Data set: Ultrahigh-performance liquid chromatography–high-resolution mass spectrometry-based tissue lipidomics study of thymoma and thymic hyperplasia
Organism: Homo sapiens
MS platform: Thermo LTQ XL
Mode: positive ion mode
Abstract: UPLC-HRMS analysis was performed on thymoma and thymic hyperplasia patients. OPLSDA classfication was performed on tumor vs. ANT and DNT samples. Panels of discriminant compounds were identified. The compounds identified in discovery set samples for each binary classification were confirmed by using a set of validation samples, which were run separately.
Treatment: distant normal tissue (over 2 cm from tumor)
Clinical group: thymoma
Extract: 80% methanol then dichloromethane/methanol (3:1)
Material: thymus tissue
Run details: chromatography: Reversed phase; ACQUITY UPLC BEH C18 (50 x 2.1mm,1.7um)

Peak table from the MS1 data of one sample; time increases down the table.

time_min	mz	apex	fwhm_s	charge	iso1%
1.33	313.273	7.2e3	6	-	-
1.33	305.157	6.9e3	10	-	-
1.33	393.208	6.3e3	7	-	-
1.33	769.468	5.4e3	4	-	-
1.33	258.279	5.0e3	13	-	-
1.33	753.503	4.9e3	5	1	66
1.33	205.074	3.5e3	50	-	-
1.33	538.429	3.5e3	7	-	-
1.33	483.223	3.5e3	8	-	-
1.33	847.489	3.1e3	4	-	-
1.33	122.125	3.0e3	20	-	-
1.33	704.583	3.0e3	5	-	-
1.33	667.597	2.8e3	8	-	-
1.33	448.341	2.8e3	8	-	-
1.33	282.274	2.8e3	6	-	-
1.33	430.199	2.6e3	8	-	-
1.34	544.361	4.6e4	17	1	24
1.34	527.335	3.4e4	11	1	26
1.34	364.341	2.7e4	7	1	18
1.34	356.351	2.0e4	6	1	17
1.34	535.226	8.1e3	8	1	30
1.34	340.393	7.6e3	5	-	-
1.34	227.164	6.5e3	7	-	-
1.34	801.485	6.1e3	6	1	39
1.34	635.481	5.0e3	5	-	-
1.34	494.403	4.0e3	4	-	-
1.34	144.065	3.9e3	17	-	-
1.34	577.272	3.5e3	8	-	-
1.34	163.148	3.4e3	8	-	-
1.34	735.503	3.0e3	8	-	-
1.34	338.341	2.7e3	9	-	-
1.36	461.304	3.6e4	7	1	19
1.36	384.346	2.8e4	11	-	-
1.36	713.606	1.1e4	8	-	-
1.36	758.521	5.0e3	13	2	62
1.36	876.657	3.8e3	5	-	-
1.36	823.466	3.0e3	6	-	-
1.38	713.489	6.4e3	8	2	70
1.38	392.372	4.3e3	6	-	-
1.38	469.233	4.0e3	11	-	-
1.38	576.408	3.9e3	17	-	-
1.38	858.097	3.7e3	7	-	-
1.38	445.271	3.3e3	7	-	-
1.39	320.315	2.6e4	5	1	11
1.39	428.327	8.7e3	5	-	-
1.39	736.509	4.1e3	12	2	96
1.39	303.288	3.8e3	4	-	-
1.39	416.284	3.8e3	14	-	-
1.39	534.354	3.3e3	9	-	-
1.39	196.125	2.8e3	26	-	-
1.41	121.122	7.2e4	17	-	-
1.41	429.404	2.8e4	12	-	-
1.41	691.476	1.2e4	5	2	87
1.41	348.346	8.4e3	6	-	-
1.41	832.632	5.6e3	5	-	-
1.41	476.373	4.6e3	15	-	-
1.41	615.579	3.6e3	9	-	-
1.41	577.409	3.6e3	12	-	-
1.41	836.083	3.1e3	5	-	-
1.41	450.376	3.0e3	5	-	-
1.41	649.437	2.7e3	7	-	-
1.43	620.434	3.4e3	14	-	-
1.43	548.392	3.3e3	4	-	-
1.43	794.758	3.0e3	36	-	-
1.43	350.304	2.9e3	7	-	-
1.45	145.169	7.5e4	8	-	-
1.45	606.507	1.8e4	5	1	22
1.45	813.569	4.0e3	6	2	86
1.45	413.408	3.2e3	10	-	-
1.47	334.310	7.0e4	10	1	14
1.47	656.224	4.3e4	5	1	39
1.47	284.206	4.3e4	13	1	6
1.47	240.180	3.2e4	15	-	-
1.47	328.232	2.6e4	13	1	10
1.47	669.463	2.0e4	8	2	69
1.47	351.336	8.6e3	10	-	-
1.47	558.434	6.6e3	6	1	49
1.47	791.556	5.0e3	8	2	92
1.47	657.961	3.9e3	12	-	-
1.47	429.264	2.6e3	17	-	-
1.48	426.465	5.1e3	8	-	-
1.48	769.543	5.1e3	8	2	95
1.48	356.278	4.9e3	5	-	-
1.48	744.579	4.2e3	7	1	51
1.48	671.980	3.0e3	7	-	-
1.50	379.367	4.4e4	10	1	13
1.50	560.476	8.1e3	6	1	36
1.50	758.219	3.0e3	60	-	-
1.50	515.418	2.5e3	6	-	-
1.52	747.530	8.6e3	7	2	73
1.52	700.554	5.9e3	7	-	-
1.52	649.466	5.7e3	8	2	94
1.54	656.457	6.9e4	9	2	55
1.54	113.107	4.4e4	13	-	-
1.54	647.451	3.9e4	7	2	54
1.56	725.518	8.9e3	8	2	84
1.56	632.522	6.2e3	8	1	42
1.56	950.632	6.1e3	7	1	65
1.56	157.133	4.0e3	21	-	-
1.56	259.965	3.7e3	30	-	-
